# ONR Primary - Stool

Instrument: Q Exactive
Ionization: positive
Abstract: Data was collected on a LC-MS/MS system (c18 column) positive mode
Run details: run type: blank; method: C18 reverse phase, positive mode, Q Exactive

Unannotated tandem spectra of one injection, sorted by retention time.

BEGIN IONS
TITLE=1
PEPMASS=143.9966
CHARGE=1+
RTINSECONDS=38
78.9972 2
84.9597 100
97.0075 12
102.9702 17
120.0235 40
120.9807 5
121.9659 4
122.0191 61
END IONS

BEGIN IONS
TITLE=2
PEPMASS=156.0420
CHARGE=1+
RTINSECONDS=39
56.9652 4
63.0801 2
72.9373 58
73.9379 9
74.0968 17
74.9377 11
83.9295 2
85.9617 2
90.9476 21
91.9481 2
108.9594 2
113.9636 84
114.9653 10
115.9641 22
130.0629 11
131.9740 33
132.9585 4
132.9764 3
133.9748 4
134.0124 3
156.0420 100
END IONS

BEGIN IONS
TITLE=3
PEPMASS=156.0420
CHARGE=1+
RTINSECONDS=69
56.9652 2
58.0620 2
58.0653 3
58.9508 2
72.9374 54
73.9377 3
74.0968 16
74.9377 4
90.9475 20
91.9478 3
96.9378 3
113.9635 65
114.9656 11
115.9640 18
130.0628 14
131.9742 24
132.9583 6
132.9757 3
140.9513 3
156.0421 100
END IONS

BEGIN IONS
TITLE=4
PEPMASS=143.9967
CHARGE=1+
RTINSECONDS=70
84.9597 100
97.0077 14
102.9704 15
120.0235 31
120.9805 4
122.0191 52
END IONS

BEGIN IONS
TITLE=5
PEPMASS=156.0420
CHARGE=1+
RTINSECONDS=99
56.9652 3
58.0654 2
68.0057 2
72.9373 37
74.0964 22
90.9477 15
108.9581 3
113.9636 52
114.9640 5
115.9637 10
130.0627 13
131.9743 19
132.9758 4
133.9744 3
156.0420 100
END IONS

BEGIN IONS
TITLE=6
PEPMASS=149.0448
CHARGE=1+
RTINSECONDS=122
89.9399 15
91.0576 18
107.9505 22
121.0279 28
125.9610 22
130.0282 30
130.9661 25
131.0846 17
132.0543 13
149.0444 100
END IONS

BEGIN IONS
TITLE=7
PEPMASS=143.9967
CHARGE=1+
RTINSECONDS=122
56.9652 2
60.9581 4
62.9294 2
70.0127 2
78.9971 4
79.0181 12
84.9597 72
88.0231 4
97.0076 17
102.0128 4
102.9702 13
120.0235 42
120.9814 2
121.9659 16
122.0191 100
END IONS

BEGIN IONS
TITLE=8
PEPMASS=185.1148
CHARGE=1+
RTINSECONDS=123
61.0106 5
79.0209 4
84.9597 100
102.9635 4
102.9702 20
125.9863 4
143.9972 6
162.0069 8
163.1149 7
185.1150 52
END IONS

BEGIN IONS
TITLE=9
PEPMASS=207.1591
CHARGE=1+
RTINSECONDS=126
84.9597 100
102.9701 17
115.9640 2
120.9809 4
124.0869 3
125.9860 23
143.9964 32
149.0594 9
149.0698 2
162.0074 2
165.1134 5
165.2025 2
END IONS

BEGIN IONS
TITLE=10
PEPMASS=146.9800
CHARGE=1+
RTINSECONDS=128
64.9276 16
91.0541 4
102.9893 2
105.9538 9
119.0854 10
122.0192 4
123.9642 100
124.0148 33
128.9503 2
130.0289 4
130.8461 2
146.9805 2
END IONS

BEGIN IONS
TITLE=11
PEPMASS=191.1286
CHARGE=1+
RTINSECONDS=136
58.0656 13
70.9420 18
70.9581 5
88.9523 5
111.9682 100
129.9788 37
130.9661 4
135.0439 44
146.9738 9
148.9768 6
152.9947 4
169.9901 7
END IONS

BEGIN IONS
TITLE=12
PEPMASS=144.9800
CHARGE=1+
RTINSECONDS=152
62.9294 20
103.9555 10
121.9661 100
144.9820 4
END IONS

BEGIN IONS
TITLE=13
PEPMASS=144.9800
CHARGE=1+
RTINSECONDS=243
62.9294 22
103.9555 11
120.9648 4
121.9661 100
144.9821 5
END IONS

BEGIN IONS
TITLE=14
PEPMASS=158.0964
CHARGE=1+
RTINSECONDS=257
76.0728 2
76.9329 3
91.9101 3
102.0913 6
115.9643 5
117.9596 15
148.0389 3
158.0963 100
END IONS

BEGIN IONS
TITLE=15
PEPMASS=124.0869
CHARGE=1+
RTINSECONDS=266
83.0605 4
124.0868 100
END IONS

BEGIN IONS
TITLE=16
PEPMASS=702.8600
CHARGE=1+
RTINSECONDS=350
90.9766 58
158.9641 63
226.9515 100
294.9390 2
362.9256 14
END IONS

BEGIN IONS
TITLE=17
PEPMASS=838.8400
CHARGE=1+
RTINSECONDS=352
90.9765 43
158.9642 57
160.8539 3
226.9514 100
252.9657 2
294.9383 4
362.9262 20
430.9148 9
524.6260 3
END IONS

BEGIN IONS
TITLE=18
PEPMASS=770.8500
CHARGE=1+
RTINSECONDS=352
53.0629 2
90.9764 48
154.2021 3
158.9639 55
226.9513 100
249.9777 3
301.9039 3
362.9270 16
538.5906 3
END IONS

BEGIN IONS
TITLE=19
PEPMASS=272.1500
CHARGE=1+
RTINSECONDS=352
61.8904 3
124.0864 32
148.0867 55
149.0712 4
151.1706 4
172.0876 5
189.1135 16
213.1139 8
230.1402 39
231.1241 17
254.1391 6
255.1253 7
272.1483 100
END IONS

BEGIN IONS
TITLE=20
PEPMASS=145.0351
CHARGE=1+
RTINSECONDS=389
62.9294 4
78.9971 2
84.9597 12
97.0075 8
102.9702 2
103.9553 2
104.0084 3
121.9660 20
122.0191 100
145.0353 2
END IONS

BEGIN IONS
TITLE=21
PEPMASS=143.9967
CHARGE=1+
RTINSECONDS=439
78.9972 3
84.9597 100
97.0076 9
102.0130 3
102.9481 3
102.9702 14
120.0235 29
120.9811 5
122.0191 42
END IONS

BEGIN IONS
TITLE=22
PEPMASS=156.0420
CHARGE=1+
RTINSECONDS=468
56.9651 2
72.9373 54
73.9378 6
74.0967 21
74.9377 3
90.9477 24
91.9479 2
92.9479 3
96.9375 3
96.9686 3
106.9047 2
113.9637 77
114.9662 5
115.9639 21
122.9497 3
130.0624 10
131.9741 31
132.9588 5
132.9771 2
133.9744 5
140.9504 3
156.0420 100
END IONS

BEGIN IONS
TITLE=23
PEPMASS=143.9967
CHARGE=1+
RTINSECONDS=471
71.9521 3
78.9971 4
84.9597 100
97.0076 17
102.9702 18
120.0235 36
120.9810 5
121.9663 3
122.0191 44
END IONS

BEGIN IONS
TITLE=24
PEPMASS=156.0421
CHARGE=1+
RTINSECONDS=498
58.0657 2
72.9373 54
74.0966 19
74.9377 4
90.9477 23
96.9378 3
112.0519 3
113.9636 66
114.9487 3
114.9652 5
115.9642 18
130.0628 11
131.9742 34
132.9587 3
132.9778 3
133.9745 3
156.0421 100
END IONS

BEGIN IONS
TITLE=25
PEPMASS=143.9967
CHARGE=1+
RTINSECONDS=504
71.9521 2
78.9970 4
84.9597 100
97.0076 13
102.0129 2
102.9702 13
120.0235 36
120.9805 4
122.0191 46
END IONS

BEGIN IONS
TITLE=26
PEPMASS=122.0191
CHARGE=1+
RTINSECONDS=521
56.9651 1
60.9869 2
78.9972 5
79.0541 1
80.9448 1
81.9640 1
84.9598 13
95.0491 1
97.0076 22
99.0031 4
100.0241 1
104.0084 4
116.9662 4
120.0239 1
122.0191 100
END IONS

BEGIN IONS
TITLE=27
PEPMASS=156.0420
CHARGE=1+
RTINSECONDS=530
52.0074 2
56.9652 15
72.9373 82
73.9378 4
74.0967 19
74.9379 6
90.9476 30
96.9689 3
97.9914 3
98.8871 2
108.9576 3
113.9636 94
114.9656 14
115.9636 18
130.0629 15
131.9742 30
132.9586 3
132.9770 4
156.0420 100
END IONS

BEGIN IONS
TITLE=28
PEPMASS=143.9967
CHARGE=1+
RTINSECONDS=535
56.9652 2
60.9869 2
78.9971 4
84.9597 100
97.0075 12
102.0129 3
102.9702 18
120.0235 34
120.9807 4
122.0191 44
END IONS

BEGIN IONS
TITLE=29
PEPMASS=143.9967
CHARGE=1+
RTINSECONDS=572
78.9971 3
84.9597 100
97.0075 14
102.0129 3
102.9701 16
120.0234 35
120.9811 6
122.0191 48
END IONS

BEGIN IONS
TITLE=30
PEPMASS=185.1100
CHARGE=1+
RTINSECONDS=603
61.0107 5
84.9598 100
102.9702 15
143.9961 4
162.0068 5
163.1149 17
END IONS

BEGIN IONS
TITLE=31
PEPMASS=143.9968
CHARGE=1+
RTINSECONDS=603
60.9582 9
60.9869 4
70.0128 2
78.9972 6
79.0180 18
84.9597 73
88.0232 9
97.0076 17
102.0128 4
102.9702 11
120.0235 51
120.9805 3
121.9663 12
122.0191 100
END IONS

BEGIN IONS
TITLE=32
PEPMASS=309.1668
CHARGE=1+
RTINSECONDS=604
59.9999 4
114.8970 6
133.9926 6
141.8809 5
207.2148 5
245.0699 29
263.0805 13
309.1663 100
END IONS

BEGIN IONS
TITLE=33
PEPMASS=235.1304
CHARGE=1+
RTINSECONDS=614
90.8797 6
90.9464 6
95.0853 6
102.0063 6
235.1305 100
END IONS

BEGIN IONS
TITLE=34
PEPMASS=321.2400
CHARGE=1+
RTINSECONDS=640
256.8419 3
274.8538 5
281.0503 12
283.0298 12
299.0610 100
END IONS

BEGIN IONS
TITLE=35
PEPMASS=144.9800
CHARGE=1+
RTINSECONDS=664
62.9294 21
103.9555 11
121.9660 100
144.9820 4
END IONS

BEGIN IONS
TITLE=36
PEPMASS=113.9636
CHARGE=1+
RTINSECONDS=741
72.9376 100
90.9478 18
109.9641 14
END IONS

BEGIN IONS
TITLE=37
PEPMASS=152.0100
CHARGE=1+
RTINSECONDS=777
78.0510 8
88.0043 100
97.0093 58
108.9929 7
110.0714 36
111.0207 12
111.0552 11
115.9643 14
END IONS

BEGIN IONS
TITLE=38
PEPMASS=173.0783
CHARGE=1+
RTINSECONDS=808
50.9822 5
118.9439 8
132.0811 11
173.0782 100
END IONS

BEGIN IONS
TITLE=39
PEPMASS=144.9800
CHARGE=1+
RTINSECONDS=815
62.9294 21
103.9554 10
121.9660 100
144.9818 5
END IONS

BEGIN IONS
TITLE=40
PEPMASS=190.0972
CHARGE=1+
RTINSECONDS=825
50.0261 2
80.9478 3
84.0446 3
107.0604 32
108.0555 11
112.8855 2
121.0760 2
125.0710 13
147.0916 3
148.0866 40
149.0707 11
149.0821 21
149.1073 8
150.0660 3
150.1154 3
162.1019 3
172.0866 25
173.0823 12
173.1071 3
190.0953 100
END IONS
